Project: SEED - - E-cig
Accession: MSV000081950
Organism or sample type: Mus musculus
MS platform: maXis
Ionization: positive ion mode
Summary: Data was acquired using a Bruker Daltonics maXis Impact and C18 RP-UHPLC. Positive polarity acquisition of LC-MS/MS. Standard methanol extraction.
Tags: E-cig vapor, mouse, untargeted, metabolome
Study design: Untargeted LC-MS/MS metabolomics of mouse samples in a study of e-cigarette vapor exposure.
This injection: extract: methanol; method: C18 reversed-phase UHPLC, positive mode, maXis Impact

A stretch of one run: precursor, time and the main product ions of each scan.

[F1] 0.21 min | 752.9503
90.976 152
158.964 332
216.923 999
218.921 256
226.951 851
254.894 80
302.831 73
312.856 350
322.886 237
342.867 112
352.896 232
380.843 105
410.852 134
438.803 201
440.802 90
448.830 90
466.754 87
470.790 75
476.780 79
500.752 77
506.787 86
508.780 99
524.712 98
526.705 107
528.728 78
534.729 87
590.752 86
594.705 123

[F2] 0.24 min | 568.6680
80.949 145
96.921 241
98.919 239
140.906 106
164.930 812
180.902 999
196.866 129
198.862 275
200.857 127
206.895 124
222.886 338
238.863 316
244.871 782
254.819 171
256.821 240
260.844 196
272.795 104
274.794 141
280.848 269
296.818 213
298.816 198
302.828 907
304.827 350
318.805 307
320.800 207
322.842 132
360.786 187
396.763 118

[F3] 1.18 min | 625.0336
393.970 23
455.988 22
475.994 26
477.990 45
540.006 120
558.016 43
622.029 999
623.032 182

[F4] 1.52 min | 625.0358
393.970 23
475.994 25
477.989 45
540.006 110
558.016 38
622.029 999
623.032 187

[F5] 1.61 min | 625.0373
393.969 23
455.987 20
475.992 26
477.988 38
540.006 110
558.016 35
622.029 999
623.032 189

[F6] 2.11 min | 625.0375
393.971 23
475.993 24
477.988 46
540.007 108
558.017 40
622.029 999
623.032 178

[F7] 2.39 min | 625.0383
393.971 21
475.994 26
477.989 45
540.006 104
558.016 39
622.029 999
623.032 182

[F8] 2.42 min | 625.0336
393.970 26
455.987 25
475.994 25
477.989 47
540.006 123
558.017 47
622.029 999
623.033 186

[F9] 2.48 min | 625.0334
393.970 23
475.993 27
477.989 44
540.006 109
558.017 44
622.029 999
623.032 178

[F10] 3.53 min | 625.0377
455.987 20
475.993 25
477.989 38
540.006 110
558.016 40
622.029 999
623.032 180

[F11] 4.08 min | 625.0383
393.970 22
475.995 24
477.989 42
540.006 108
558.017 41
622.029 999
623.032 177

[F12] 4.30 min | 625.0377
393.971 22
455.987 22
475.994 22
477.988 42
540.006 115
558.016 41
622.029 999
623.032 180

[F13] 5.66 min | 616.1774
289.940 79
309.956 82
331.955 69
352.947 74
393.969 153
395.964 89
413.982 132
415.976 145
455.990 111
475.994 164
477.990 201
540.007 439
557.168 328
558.018 118
558.173 141
616.177 999

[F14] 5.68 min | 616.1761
331.955 61
393.976 70
413.969 68
415.965 59
455.988 100
475.995 92
477.988 128
540.006 354
557.161 407
558.015 155
558.163 174
616.178 999

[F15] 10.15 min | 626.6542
190.902 44
393.972 35
394.971 45
416.973 34
456.988 40
457.992 26
476.995 41
477.995 37
478.986 63
479.995 24
540.006 50
541.009 160
542.012 55
559.021 95
560.017 25
622.024 52
623.031 999
624.032 712
625.039 78

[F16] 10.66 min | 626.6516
190.901 116
413.984 41
456.983 52
457.991 39
478.978 65
479.995 63
540.015 53
541.011 137
542.011 94
559.021 67
622.027 64
623.033 999
624.032 801
625.040 75

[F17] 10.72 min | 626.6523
190.902 157
331.951 65
414.981 67
477.005 68
477.990 58
478.990 82
540.015 42
541.008 152
542.014 130
559.031 60
560.025 58
622.029 112
623.032 999
624.034 617
625.040 120

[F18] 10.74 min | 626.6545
158.965 47
190.901 161
393.965 46
477.999 65
478.992 61
540.011 43
541.007 186
542.003 66
558.025 59
559.018 75
622.021 59
623.032 999
624.033 905
625.034 102

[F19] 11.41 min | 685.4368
158.963 8
685.436 999
